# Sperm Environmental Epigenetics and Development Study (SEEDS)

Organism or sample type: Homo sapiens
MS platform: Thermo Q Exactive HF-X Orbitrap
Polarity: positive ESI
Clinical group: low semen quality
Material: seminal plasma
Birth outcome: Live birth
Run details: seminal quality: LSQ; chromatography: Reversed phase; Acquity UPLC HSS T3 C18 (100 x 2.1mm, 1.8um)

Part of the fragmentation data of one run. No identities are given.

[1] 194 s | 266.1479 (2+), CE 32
120.0810/999
317.1932/257
187.1077/224
72.0809/82
88.0394/73
127.0865/59
249.1244/42
70.0653/41
142.0860/38
318.1974/31
90.0551/29
416.2614/28
161.0921/28
300.1655/28
112.0871/28
183.1241/27
169.0970/26
248.6303/26

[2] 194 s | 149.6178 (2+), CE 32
103.0887/999
89.0730/869
94.0652/763
112.1123/530
105.9347/528
82.0652/307
84.0812/245
84.9601/222
121.0293/215
55.9351/152
103.5910/149
149.6193/144
111.0240/131
106.9923/126
89.5753/91
71.9297/87
72.9377/86
73.9447/85

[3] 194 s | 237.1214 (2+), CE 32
223.0634/999
222.9792/208
207.0706/179
124.0758/178
192.9639/139
206.9799/127
204.9640/124
73.0468/114
188.9695/106
107.0525/93
207.0318/73
174.9531/73
132.9875/67
218.9805/60
304.1615/59
175.1194/59
91.0570/49
59.2653/48

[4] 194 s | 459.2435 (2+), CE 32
459.2456/999
450.7318/363
451.2309/125
84.0443/112
129.1024/107
74.0600/101
402.2241/91
102.0551/89
335.6856/62
70.0651/60
415.2661/54
203.1034/53
344.1990/52
414.7404/48
72.0807/47
84.0807/44
271.1656/43
140.0710/40

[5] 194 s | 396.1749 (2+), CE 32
187.1076/999
129.1020/895
72.0810/776
84.0445/749
366.1385/566
373.1769/423
355.1611/421
102.0556/389
378.1407/387
240.1356/368
110.0714/351
262.1406/327
178.0500/308
179.0541/305
84.0810/296
337.1522/290
197.0632/265
577.2476/243

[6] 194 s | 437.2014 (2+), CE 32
187.1443/999
70.0653/809
511.9071/441
110.0715/258
84.0809/232
129.1024/228
101.0710/219
384.1816/182
86.0966/164
84.0445/124
215.1393/113
718.8324/107
157.0974/96
185.0919/93
512.2380/87
142.1230/85
105.0663/78
505.9029/74

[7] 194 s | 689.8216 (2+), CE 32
680.8167/999
129.1023/512
662.8046/510
681.3141/450
647.8005/318
689.8146/275
102.0555/212
671.8146/199
663.3049/174
641.7991/159
648.3021/133
234.1095/126
672.3062/107
130.0504/101
147.0775/91
192.1030/74
653.7961/74
210.1135/71

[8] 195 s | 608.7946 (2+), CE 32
608.7955/999
129.1022/363
147.0770/131
102.0554/127
84.0809/119
130.0497/103
234.1097/71
186.1235/67
84.0440/54
419.2281/51
240.1354/46
140.0705/44
670.2968/40
618.3311/38
600.2828/32
213.0866/31
652.3078/30
1100.4933/29

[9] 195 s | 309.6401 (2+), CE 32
213.1235/999
70.0653/358
195.1128/192
126.0552/185
116.0706/153
98.0601/106
167.1182/52
136.0760/33
147.0764/27
84.0439/25
130.0500/23
218.8694/14
86.0964/14
166.0731/13
213.0865/11
293.1131/11
53.2778/11

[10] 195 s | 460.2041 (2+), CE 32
129.1024/999
102.0551/864
84.0445/780
72.0809/485
355.1612/469
460.2041/466
262.1398/462
130.0502/421
259.0927/411
240.1341/385
373.1727/377
84.0809/340
661.3184/322
390.1987/223
239.1504/208
101.0710/186
134.0448/159
337.1522/142

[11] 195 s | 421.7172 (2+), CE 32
110.0715/999
421.7174/865
357.6707/193
253.0927/139
462.2484/69
590.3370/63
705.3620/62
84.0809/60
577.2740/58
358.1705/52
181.1084/52
129.1023/48
175.1205/47
412.7169/45
111.0747/38
274.1194/34
70.0651/33
138.0661/30

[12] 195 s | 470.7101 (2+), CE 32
86.0965/999
470.7105/404
110.0715/332
213.0982/270
244.0938/154
133.0609/153
84.0444/152
584.2421/147
827.3307/126
101.0711/97
462.1945/96
414.1710/87
406.6707/80
249.1000/66
229.1189/63
183.1124/60
221.1033/59
70.0288/59

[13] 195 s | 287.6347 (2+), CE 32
136.0758/999
257.1265/568
152.5923/483
110.0714/459
165.0549/256
195.1151/234
182.0814/226
332.1719/208
110.0967/176
257.6280/152
265.6391/125
304.1776/125
84.0809/114
167.1186/108
166.5895/106
119.0492/86
153.0934/67
167.0912/64

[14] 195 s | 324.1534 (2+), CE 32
187.1081/999
433.2051/651
84.0445/272
72.0809/253
88.0392/231
102.0551/190
127.0867/161
70.0651/156
142.0865/143
130.0491/141
112.0871/137
148.0604/125
215.1029/119
415.1914/118
434.2043/109
84.0809/103
129.1019/102
110.0708/98

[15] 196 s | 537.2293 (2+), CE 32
260.1238/999
157.0971/447
185.0915/400
814.3212/229
101.0710/224
110.0716/198
428.1772/194
347.1598/189
537.2281/187
797.3007/164
528.2206/153
84.0445/142
556.2433/139
528.7146/136
242.1139/125
216.0967/122
727.2944/114
295.1400/108

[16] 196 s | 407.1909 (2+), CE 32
70.0653/999
86.0965/873
110.0714/541
84.0445/427
129.1024/405
84.0809/354
147.0766/298
378.4367/280
130.0503/249
504.2477/240
504.5800/190
101.0710/167
102.0549/163
105.0661/138
378.6853/132
60.0447/127
213.0980/110
203.1019/108

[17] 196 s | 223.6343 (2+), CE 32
207.0326/999
226.0438/915
129.1022/398
227.0218/359
209.0114/278
208.0338/203
226.1174/142
84.0811/119
244.1294/116
198.1236/97
228.0236/74
210.0111/67
375.2238/56
357.2135/43
260.1965/41
86.0961/40
262.1419/38
56.2567/36

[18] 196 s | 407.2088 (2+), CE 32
70.0653/999
86.0965/857
110.0714/449
129.1023/359
84.0445/348
84.0809/330
504.2462/245
378.4375/228
147.0766/197
130.0501/177
504.5813/169
378.6858/159
407.2102/159
105.0659/147
101.0712/135
60.0446/133
102.0549/129
157.0974/101

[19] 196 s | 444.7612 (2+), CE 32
129.1024/999
84.0809/928
110.0724/876
444.7562/579
84.0446/529
265.1190/324
86.0964/271
102.0550/204
70.0656/199
438.8568/195
130.6124/181
130.0484/166
401.2657/165
187.1460/151

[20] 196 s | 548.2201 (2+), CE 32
548.2257/999
129.1024/281
525.7468/214
84.0807/193
84.0441/175
110.0712/173
668.2515/163
101.0715/132
1092.5979/115
849.7933/114
258.8556/107
185.0958/105

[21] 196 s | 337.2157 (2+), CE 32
84.0809/999
129.1024/486
337.2157/414
328.7024/285
204.1345/271
545.3300/124
432.2451/117
315.1657/114
333.1772/94
329.2044/84
130.0863/81
147.1127/79
72.0809/72
185.1641/69
197.1648/68
86.0964/57
186.1249/48
213.1591/41

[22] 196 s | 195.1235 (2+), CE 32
129.1024/999
86.0965/674
84.0445/301
84.0809/298
240.1343/165
163.1154/122
149.9613/86
69.0702/84
222.1233/77
257.1605/67
260.1966/55
106.5734/52
130.1060/51
105.9351/47
132.1017/43
102.0548/41
125.0708/39
243.1712/34

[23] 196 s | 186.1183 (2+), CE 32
129.1024/999
86.0964/578
84.0444/341
84.0808/321
126.0552/190
240.1344/97
172.9928/88
69.0701/78
106.5738/58
222.1241/56
130.1057/45
171.9965/34
139.0864/34
257.1598/33
163.1161/33
144.0658/32
120.5707/29
132.1020/27

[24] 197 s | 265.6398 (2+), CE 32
136.0759/999
110.0716/470
152.5922/439
257.1263/425
182.0822/216
195.1133/209
110.0970/192
332.1688/188
165.0553/188
283.0327/163
84.0812/159
265.6396/146
178.0517/138
257.6305/118
166.5908/116
196.0606/107
304.1779/101
161.1068/94

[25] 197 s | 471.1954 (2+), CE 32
201.1237/999
86.0964/791
110.0714/487
591.2971/398
84.0446/304
471.1984/288
591.7928/265
129.1022/256
88.0394/225
84.0805/191
229.1186/123
141.1027/121
133.0609/118
406.6730/115
87.0553/115
213.0970/111
101.0715/111
592.2802/109

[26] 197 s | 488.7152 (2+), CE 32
129.1023/999
187.0715/827
159.0765/628
488.7144/612
661.3154/513
141.0659/506
262.1399/449
130.0501/443
84.0445/413
84.0809/385
240.1346/339
102.0551/336
72.0809/317
424.1942/224
239.1504/222
124.0395/203
373.1723/201
169.0606/166

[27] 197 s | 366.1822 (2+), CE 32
138.0553/999
84.0443/841
129.1017/604
168.0635/493
70.0654/410
86.0966/379
130.0505/329
366.1860/315
84.0812/281
110.0718/245
217.0622/217
74.0606/213
147.0767/209
72.0810/191
102.0548/189
229.1179/149
292.5963/131
293.6491/131

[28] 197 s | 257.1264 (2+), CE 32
129.1025/999
136.0759/702
114.0370/536
116.0705/468
242.9285/352
152.5915/325
110.0721/323
195.1142/277
84.0810/242
240.1366/242
162.8998/189
165.0567/171
332.1748/162
110.0968/154
156.0491/131
222.1242/125
304.1783/111
182.0832/109

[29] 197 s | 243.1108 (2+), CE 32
84.0808/999
110.0713/960
136.0757/807
228.9995/485
104.1068/378
150.1276/311
138.5761/283
82.0647/258
165.0546/206
184.9122/170
198.7475/167
182.0810/144
86.0962/134
260.9368/130
210.9918/115
182.9098/112
167.0872/107
226.1446/104

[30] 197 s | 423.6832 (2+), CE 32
159.0768/999
110.0711/705
84.0447/695
129.1028/659
414.7127/604
141.0667/587
102.0546/575
187.0719/520
84.0810/501
70.0654/437
415.2015/365
661.3163/305
72.0809/285
86.0966/262
367.1746/253
175.1192/231
358.1741/199
136.0750/197

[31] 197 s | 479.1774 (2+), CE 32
110.0712/999
129.1025/420
187.1452/367
84.0446/363
70.0654/359
84.0806/348
86.0963/296
302.7964/208
470.1868/168
101.0709/164
102.0555/140
410.1715/134
469.7041/128
374.8126/119
406.6686/115
70.0291/111
461.8729/110
133.0603/101

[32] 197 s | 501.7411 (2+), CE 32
501.7396/999
129.1016/588
84.0808/454
110.0706/312
102.0551/294
84.0443/284
72.0808/202
874.3242/163
70.0654/161
91.4898/118

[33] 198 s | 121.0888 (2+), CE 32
121.0887/999
107.0731/247
94.0652/244
84.9598/141
148.1120/126
93.0575/104
134.0967/85
111.0231/71
93.0125/28
78.9969/23
97.0077/22
93.0700/22
108.0761/17
88.9524/17
103.0546/12
91.0541/12
149.1148/11
104.9487/11

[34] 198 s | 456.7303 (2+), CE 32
456.7307/999
156.0771/673
110.0715/586
203.1028/134
74.0602/131
757.3845/88
341.6866/80
231.0969/76
86.0963/68
84.0449/60
729.3909/53
644.2962/47
140.0710/45
516.2417/45
682.3618/45
70.0654/43
433.7289/42
112.0884/40

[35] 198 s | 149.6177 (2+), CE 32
103.0887/999
89.0730/908
94.0654/853
112.1121/589
82.0653/498
105.9351/391
84.0809/231
149.6186/206
84.9595/173
121.0270/163
103.5908/155
55.9348/109
106.9928/83
111.0246/79
89.5748/76
148.1131/53
113.1170/49
125.0034/49

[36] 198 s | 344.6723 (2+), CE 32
201.1235/999
460.2263/632
86.0965/373
88.0393/99
229.1191/92
461.2282/88
183.1130/88
84.0447/80
175.1193/78
202.1273/75
141.1023/73
156.1014/71
110.0716/65
70.0652/62
129.1015/51
272.1349/51
443.2005/47
112.0867/45

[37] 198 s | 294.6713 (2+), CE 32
72.0809/999
129.1023/350
110.0716/204
240.1364/146
472.2412/125
271.1400/116
239.1516/115
84.0808/100
489.2685/93
156.0775/84
471.2535/82
361.2073/80
84.0448/77
114.0665/76
55.0548/65
355.1617/57
117.1027/50
222.1246/44

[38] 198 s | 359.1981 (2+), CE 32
359.1982/999
302.6561/271
350.1931/260
287.1776/120
293.6511/107
350.6934/94
86.0964/92
230.6355/87
84.0445/63
303.1581/54
70.0654/48
127.0395/46
175.1195/43
112.0875/34
110.0713/33
341.1856/31
97.0279/29
102.0551/28

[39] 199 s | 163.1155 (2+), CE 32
105.9350/999
84.9598/654
129.1024/398
123.9456/321
84.0808/245
149.9612/187
102.9688/183
72.9373/181
55.9347/178
71.9294/178
86.0966/164
84.0445/154
90.9479/122
89.9401/91
117.9326/62
118.9417/59
70.9418/59
117.0547/59

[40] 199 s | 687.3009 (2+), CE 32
687.3032/999
129.1021/368
445.2396/264
630.2841/193
532.2703/163
370.2091/138
195.0766/125
704.3085/121
212.1025/99
110.0713/98
678.7934/98
240.1004/94
678.2991/92
261.1544/88
186.1236/86
265.0839/79
185.0941/69
193.9956/57

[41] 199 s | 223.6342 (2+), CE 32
226.0434/999
207.0323/684
227.0220/372
209.0121/245
208.0344/133
129.1032/81
228.0222/57
210.0132/46
84.0808/43
73.0465/30
84.0440/29
206.9875/29
56.2632/25
204.9662/25
226.1184/25

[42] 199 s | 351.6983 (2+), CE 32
351.6982/999
295.1564/435
84.0444/233
102.0550/118
286.1508/108
70.0652/104
86.0965/104
343.1876/97
342.6924/95
287.1794/95
295.6580/93
222.6561/90
286.6455/80
313.1683/76
112.0870/70
166.1138/66
230.6354/65
175.1192/56

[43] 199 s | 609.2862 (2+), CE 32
609.2870/999
129.1023/460
84.0808/180
102.0551/135
147.0764/127
234.1085/97
130.0500/97
84.0445/75
186.1243/75
240.1374/66
619.3007/54
548.2657/52
670.3060/50
217.0806/44
351.6975/39
600.2869/32
600.7906/31
241.0826/30

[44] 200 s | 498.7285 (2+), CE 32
110.0716/999
187.1439/417
129.1024/359
86.0964/350
444.4581/179
84.0808/170
592.6098/161
84.0445/154
444.7095/141
592.2696/118
106.0502/118
101.0711/110
592.9456/90
444.9583/86
195.0875/81
156.0774/69
200.1405/69
105.0667/67

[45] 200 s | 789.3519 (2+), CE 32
789.3438/999
110.0716/181
638.8065/89
253.0931/83
696.3163/80
780.8448/75
780.3490/72
696.8154/47
639.3060/45
1024.5060/41
781.3488/37
1139.5427/35
292.1293/29
129.1021/28
554.1829/27
368.1241/25
136.0871/25
698.8163/25

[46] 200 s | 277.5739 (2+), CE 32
261.0873/999
70.0653/702
263.1490/661
221.6298/632
84.0445/573
112.0871/548
184.0893/297
191.0817/294
277.5742/275
414.2115/258
219.0784/206
86.0967/202
263.6487/166
254.5718/162
146.0601/152
248.6490/147
102.0551/141
225.6461/136

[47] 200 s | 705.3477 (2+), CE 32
705.3527/999
200.1399/132
591.7880/99
534.2700/87
110.0717/81
431.2775/65
696.8446/59
696.3434/45
824.4433/44
697.3413/42
568.3311/41
155.1178/39
183.1144/37
534.7703/36
133.0623/32
1182.5709/31
939.4515/31
660.8210/31

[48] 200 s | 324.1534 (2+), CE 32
187.1084/999
433.2036/678
72.0809/280
88.0392/207
84.0442/202
70.0652/162
102.0546/162
127.0873/133
112.0875/128
148.0606/119
142.0859/117
434.2085/102
215.1040/102
239.1514/89
415.1919/89
130.0504/88
259.0933/80
416.1816/70

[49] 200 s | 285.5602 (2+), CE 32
153.0408/999
133.0497/122
115.0393/59
154.0452/46
268.9789/35
57.0341/31
85.0284/28
84.0442/25
73.0282/20
136.0140/20
97.0284/20
70.0650/16
55.0180/15
303.0774/13
102.0545/11
186.0095/11
269.9755/11

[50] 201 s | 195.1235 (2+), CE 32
129.1024/999
86.0964/646
84.0443/343
84.0808/315
240.1345/155
163.1161/99
129.0820/98
260.1983/88
125.0717/74
222.9870/72
220.5713/65
74.8303/62
260.6336/60
87.0989/59
74.5135/55

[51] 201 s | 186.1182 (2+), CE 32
129.1024/999
86.0965/480
84.0446/396
84.0809/296
126.0553/186
240.1369/102
69.0702/61
222.1241/53
130.1065/52
81.6729/49
52.1356/40

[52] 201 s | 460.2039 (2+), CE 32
332.1222/999
120.0811/749
416.1425/682
166.0878/578
378.1596/483
129.1029/413
169.0600/393
84.0447/377
444.1391/367
102.0552/355
152.0317/278
313.1389/265
297.0836/256
101.0712/244
262.1406/240
72.0810/239
151.0481/223
210.0513/202

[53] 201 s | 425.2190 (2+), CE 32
143.1178/999
86.0964/523
106.0500/274
129.1023/261
171.1121/211
679.3265/151
415.7136/120
416.2128/117
74.0600/107
84.0442/103
84.0812/100
425.2237/98
407.2109/97
207.0964/79
216.1339/78
60.0445/73
368.1839/65
407.7032/60

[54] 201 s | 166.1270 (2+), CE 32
120.0809/999
131.0492/37
103.0543/25
107.0492/16
149.0599/13

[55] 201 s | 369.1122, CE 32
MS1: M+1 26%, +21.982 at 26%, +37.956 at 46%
222.0440/999
369.1119/744
240.0544/272
204.0334/245
56.9651/196
176.0387/132
351.1016/65
72.9599/50
186.0229/42
163.0070/33
165.0231/32
208.0281/30
178.0543/28
192.0330/25
83.9755/23
190.0172/23
179.0026/22
183.0332/22

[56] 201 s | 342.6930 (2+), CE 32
342.6931/999
286.1513/404
84.0449/195
286.6526/146
86.0970/125
70.0654/102
112.0881/76
599.9408/66
227.0945/64
313.1723/61
272.7612/59
164.4540/44

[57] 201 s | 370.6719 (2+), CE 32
223.0472/999
222.0441/965
370.6727/313
56.9650/302
204.0334/297
241.0589/285
205.0371/284
240.0534/277
352.1040/146
176.0382/132
224.0467/100
177.0420/96
129.1022/87
110.0713/82
72.9598/72
70.0652/52
361.6678/47
86.0964/46

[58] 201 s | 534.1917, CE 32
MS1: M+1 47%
369.1122/999
222.0438/465
204.0335/165
240.0551/96
56.9651/73
176.0386/55
351.1006/43
165.0225/20
387.1213/20
186.0229/17
163.0076/15
210.0511/14
72.9597/14
192.0328/13
178.0563/11

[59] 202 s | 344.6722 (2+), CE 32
298.1258/999
120.0841/914
95.4158/806
50.6460/796
52.3408/745

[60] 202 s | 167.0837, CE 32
121.0843/999
120.0809/135
132.0529/41
104.0578/27
150.0638/13
108.0522/12

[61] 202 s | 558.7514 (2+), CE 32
558.7519/999
136.0758/415
110.0714/357
129.1024/272
84.0809/264
147.1129/222
130.0864/152
313.0739/120
549.7467/104
262.1398/101
195.0860/88
167.0934/84
84.0445/74
570.2313/65
550.2471/65
970.3965/56
485.6978/54
373.1712/46

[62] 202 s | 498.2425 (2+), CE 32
110.0714/999
187.1443/493
86.0965/325
129.1023/285
84.0809/227
498.2411/176
592.2756/170
84.0446/155
444.4586/150
106.0501/126
444.7067/120
592.6052/107
101.0712/97
195.0872/87
225.0981/83
444.9542/67
493.7359/64
167.0931/63

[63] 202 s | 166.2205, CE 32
120.0809/999
103.0544/33
131.0492/31
107.0493/17
149.0599/13

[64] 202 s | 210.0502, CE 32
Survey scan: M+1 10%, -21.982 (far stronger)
210.0503/999
117.9871/7

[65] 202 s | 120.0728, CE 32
103.0544/999
93.0701/268
91.0544/80
118.0657/25

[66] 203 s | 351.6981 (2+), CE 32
351.6985/999
295.1572/324
84.0446/200
287.1762/110
295.6565/106
343.1870/104
102.0547/99
70.0649/97
86.0959/96
313.1681/94
342.6962/86
222.0441/82
222.6560/76
286.1495/69
164.9216/64
286.6417/63
166.1145/59
230.6389/51

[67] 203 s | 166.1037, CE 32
120.0809/999
131.0492/33
103.0543/32
107.0491/16
149.0601/12

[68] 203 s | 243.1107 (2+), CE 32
110.0714/999
136.0758/897
138.5765/334
82.0652/207
165.0546/183
243.1084/182
167.0897/144
182.0816/138
152.5737/108
304.1408/98
195.0876/86
119.0499/80
104.1070/62
137.0790/60
178.0611/42
111.0750/40
139.0836/40
123.0449/37

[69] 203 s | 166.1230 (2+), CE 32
120.0809/999
131.0494/38
103.0543/27
107.0492/15
149.0603/14

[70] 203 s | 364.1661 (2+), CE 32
251.1023/999
129.1024/897
136.0755/729
449.2359/401
84.0812/200
110.0719/163
243.1455/129
201.1249/106
186.1246/95
70.0289/90
330.1834/88
86.0966/83
146.0617/78
252.1104/78
279.0986/62
450.2434/55
119.0502/53
84.0452/52

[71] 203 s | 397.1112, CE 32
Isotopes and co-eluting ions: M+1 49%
210.0502/999
397.1074/35

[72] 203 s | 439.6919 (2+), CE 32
147.0766/999
136.0758/926
390.7036/610
310.1397/600
130.0501/536
110.0716/488
293.1124/234
391.2046/200
84.0446/173
439.6911/121
195.0864/101
129.1030/73
311.1423/70
84.0809/66
276.0860/55
198.1238/53
102.0548/48
202.0856/48

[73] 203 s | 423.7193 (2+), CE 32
423.7190/999
414.7155/315
367.1769/179
84.0446/146
415.2134/143
358.1700/122
102.0549/95
86.0964/80
359.1979/80
256.1302/67
294.6772/55
358.6723/55
70.0651/53
349.1665/51
238.1280/45
367.6792/37
129.1023/33
112.0876/31

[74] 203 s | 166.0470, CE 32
120.0809/999
131.0492/34
103.0543/33
107.0492/15
149.0598/12
